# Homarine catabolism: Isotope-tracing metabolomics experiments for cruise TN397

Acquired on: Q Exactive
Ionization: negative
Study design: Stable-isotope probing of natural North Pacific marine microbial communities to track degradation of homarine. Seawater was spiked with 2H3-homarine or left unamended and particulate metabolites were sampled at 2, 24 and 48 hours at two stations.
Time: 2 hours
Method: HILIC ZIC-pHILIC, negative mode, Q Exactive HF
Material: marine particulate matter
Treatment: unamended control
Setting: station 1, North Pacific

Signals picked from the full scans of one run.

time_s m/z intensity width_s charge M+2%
6 116.9275 5.9e5 21 - -
6 100.0029 5.4e5 4 - -
6 94.0287 5.3e5 5 - -
6 140.0457 5.1e5 5 - -
6 85.0032 5.1e5 3 - -
6 175.0619 5.0e5 11 - -
6 164.0459 4.9e5 3 - -
6 150.0301 4.9e5 3 - -
6 112.9982 4.8e5 9 - -
6 138.0300 4.4e5 3 - -
6 100.0393 4.3e5 4 - -
6 84.0079 4.2e5 5 - -
6 128.0344 4.2e5 4 - -
6 139.0504 4.0e5 3 - -
6 127.0503 4.0e5 3 - -
6 110.0237 3.9e5 5 - -
6 120.0193 3.9e5 3 - -
6 146.0351 3.8e5 3 - -
6 166.0615 3.8e5 3 - -
6 88.0029 3.5e5 8 - -
6 84.0192 3.5e5 5 - -
6 161.0462 3.5e5 3 - -
6 126.0299 3.4e5 3 - -
6 160.0509 3.3e5 3 - -
6 112.0393 3.1e5 3 - -
6 133.0398 3.0e5 3 - -
6 115.0138 2.9e5 3 - -
6 135.0303 2.8e5 3 - -
6 112.0030 2.7e5 4 - -
6 129.0296 2.6e5 3 - -
6 101.0345 2.6e5 4 - -
6 151.0505 2.5e5 4 - -
6 179.0568 2.5e5 3 - -
6 102.0186 2.4e5 3 - -
6 178.0616 2.3e5 5 - -
6 149.0348 2.3e5 4 - -
6 137.0459 2.2e5 3 - -
6 191.0569 2.2e5 3 - -
6 127.0139 2.2e5 3 - -
6 116.0343 2.1e5 4 - -
